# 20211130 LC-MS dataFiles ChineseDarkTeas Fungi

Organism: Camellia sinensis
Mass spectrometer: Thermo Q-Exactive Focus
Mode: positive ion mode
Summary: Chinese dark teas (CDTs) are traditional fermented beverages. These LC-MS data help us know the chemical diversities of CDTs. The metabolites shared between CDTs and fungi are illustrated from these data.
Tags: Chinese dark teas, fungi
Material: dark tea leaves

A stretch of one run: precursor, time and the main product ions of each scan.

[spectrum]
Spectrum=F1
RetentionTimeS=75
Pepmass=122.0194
mz|rel_int
60.9868|34
78.9972|79
80.9928|34
97.0078|257
99.0035|136
104.0085|48
120.0237|12
122.0195|999

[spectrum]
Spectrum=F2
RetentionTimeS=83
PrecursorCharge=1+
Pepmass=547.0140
mz|rel_int
136.9311|36
143.0015|31
154.9418|108
172.9531|152
237.0291|223
255.0396|47
335.0035|35
449.0373|999
467.0475|90
547.0137|94

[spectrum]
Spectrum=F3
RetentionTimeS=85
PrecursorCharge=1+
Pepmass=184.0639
mz|rel_int
60.0811|131
86.0966|141
104.1072|999
125.0000|76
184.0626|640

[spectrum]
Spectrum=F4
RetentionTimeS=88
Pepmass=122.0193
mz|rel_int
60.9868|76
78.9972|114
80.9929|29
97.0078|135
99.0034|82
104.0088|74
122.0194|999

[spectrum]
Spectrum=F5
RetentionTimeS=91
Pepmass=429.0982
mz|rel_int
147.0231|93
171.0234|307
173.0192|77
189.0338|106
191.0287|137
209.0400|36
255.0453|76
363.0864|103
409.0928|999
429.0995|173

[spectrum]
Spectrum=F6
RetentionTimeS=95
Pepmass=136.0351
mz|rel_int
78.9972|70
80.9928|63
97.0078|147
99.0035|234
104.0089|70
111.0238|37
113.0191|378
119.0356|61
122.0194|999
136.0351|279

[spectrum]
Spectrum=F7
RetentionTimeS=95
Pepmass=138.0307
mz|rel_int
60.9867|38
78.9971|29
97.0076|22
106.0043|32
115.0147|393
122.0194|136
124.0152|999
133.0257|45
136.0352|107

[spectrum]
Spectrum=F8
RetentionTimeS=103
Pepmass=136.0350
mz|rel_int
60.9870|22
78.9972|63
80.9927|47
97.0078|185
99.0034|234
104.0086|62
111.0235|48
113.0191|376
122.0194|999
136.0351|276

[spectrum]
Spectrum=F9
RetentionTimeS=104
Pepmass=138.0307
mz|rel_int
78.9971|30
97.0081|76
99.0032|72
113.0193|49
115.0148|374
122.0195|129
124.0152|999
133.0253|132
136.0350|107
138.0307|38

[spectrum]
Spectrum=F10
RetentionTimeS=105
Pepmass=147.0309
mz|rel_int
55.9348|64
78.9971|32
97.0078|75
99.0034|46
106.0044|35
122.0193|25
124.0151|999
128.9509|130
142.0256|135
147.0313|36

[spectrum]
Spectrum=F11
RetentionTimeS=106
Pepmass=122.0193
mz|rel_int
60.9868|87
62.9825|7
78.9972|125
80.9928|58
97.0078|175
99.0034|106
104.0085|52
122.0194|999

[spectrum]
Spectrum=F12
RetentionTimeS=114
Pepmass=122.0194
mz|rel_int
60.9868|41
78.9972|99
80.9927|32
97.0078|272
99.0034|126
104.0087|38
122.0194|999

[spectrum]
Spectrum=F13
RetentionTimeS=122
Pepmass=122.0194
mz|rel_int
60.9869|36
78.9972|98
80.9929|34
97.0079|269
99.0035|135
104.0087|39
120.0242|8
122.0195|999

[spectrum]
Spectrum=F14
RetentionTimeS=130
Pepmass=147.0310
mz|rel_int
55.9348|55
78.9973|32
97.0078|82
99.0036|47
106.0042|38
122.0192|38
124.0151|999
128.9509|107
142.0257|174
147.0316|39

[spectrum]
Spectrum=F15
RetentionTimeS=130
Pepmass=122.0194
mz|rel_int
60.9868|38
78.9972|100
80.9927|39
97.0078|251
99.0034|133
104.0086|46
120.0241|10
122.0194|999

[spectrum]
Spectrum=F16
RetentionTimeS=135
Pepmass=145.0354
mz|rel_int
60.9869|73
78.9972|105
80.9929|50
84.9597|50
97.0079|104
99.0035|20
104.0087|93
122.0194|999

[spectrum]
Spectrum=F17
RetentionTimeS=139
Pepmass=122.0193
mz|rel_int
60.9868|43
62.9826|8
78.9972|94
80.9928|42
97.0079|261
99.0035|130
104.0088|39
122.0195|999

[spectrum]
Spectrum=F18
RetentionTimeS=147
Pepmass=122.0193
mz|rel_int
50.9162|6
56.9449|5
60.9868|99
78.9972|122
80.9929|65
97.0079|155
99.0036|94
104.0087|51
122.0194|999

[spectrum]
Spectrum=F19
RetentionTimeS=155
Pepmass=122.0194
mz|rel_int
60.9868|83
78.9972|145
80.9929|56
97.0077|138
99.0034|97
104.0088|47
122.0195|999

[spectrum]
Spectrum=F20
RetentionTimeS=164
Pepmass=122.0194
mz|rel_int
60.9867|35
78.9972|90
80.9928|40
97.0078|286
99.0034|130
104.0087|37
122.0194|999

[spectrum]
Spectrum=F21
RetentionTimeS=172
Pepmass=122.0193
mz|rel_int
60.9868|50
78.9972|107
80.9927|32
97.0078|286
99.0034|138
104.0088|44
122.0194|999

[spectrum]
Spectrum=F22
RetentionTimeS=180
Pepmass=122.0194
mz|rel_int
60.9868|37
78.9972|98
80.9928|34
97.0078|273
99.0035|127
104.0088|41
120.0237|10
122.0194|999

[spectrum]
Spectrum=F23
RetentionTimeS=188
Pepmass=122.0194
mz|rel_int
60.9868|44
78.9972|102
79.0180|6
80.9927|35
97.0078|262
99.0035|129
104.0085|39
122.0194|999

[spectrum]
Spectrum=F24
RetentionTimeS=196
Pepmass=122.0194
mz|rel_int
60.9868|38
78.9972|99
80.9927|41
97.0078|250
99.0034|132
104.0086|47
120.0236|6
122.0194|999

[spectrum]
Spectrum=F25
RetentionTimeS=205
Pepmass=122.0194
mz|rel_int
60.9869|39
78.9972|98
80.9927|39
97.0078|261
99.0035|129
104.0087|48
122.0195|999

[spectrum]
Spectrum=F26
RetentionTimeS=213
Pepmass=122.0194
mz|rel_int
60.9869|36
78.9972|97
80.9928|37
97.0078|265
99.0035|143
104.0088|45
122.0195|999

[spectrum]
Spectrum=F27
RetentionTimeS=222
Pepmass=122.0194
mz|rel_int
60.9868|44
78.9972|101
80.9928|35
97.0078|261
99.0034|125
104.0087|48
122.0195|999

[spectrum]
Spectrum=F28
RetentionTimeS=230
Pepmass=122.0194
mz|rel_int
60.9868|33
62.9826|9
78.9972|93
80.9928|33
97.0078|268
99.0034|127
104.0086|40
122.0194|999

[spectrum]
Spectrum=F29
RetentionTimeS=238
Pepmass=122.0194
mz|rel_int
60.9868|34
78.9972|84
80.9927|33
97.0078|250
99.0035|145
104.0086|40
120.0237|5
122.0195|999

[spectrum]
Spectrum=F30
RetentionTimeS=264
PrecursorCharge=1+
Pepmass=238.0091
mz|rel_int
150.9980|39
151.0868|27
159.0034|77
177.0140|132
186.9983|89
193.0971|38
205.0091|299
214.9930|999
233.0037|115
238.0092|176
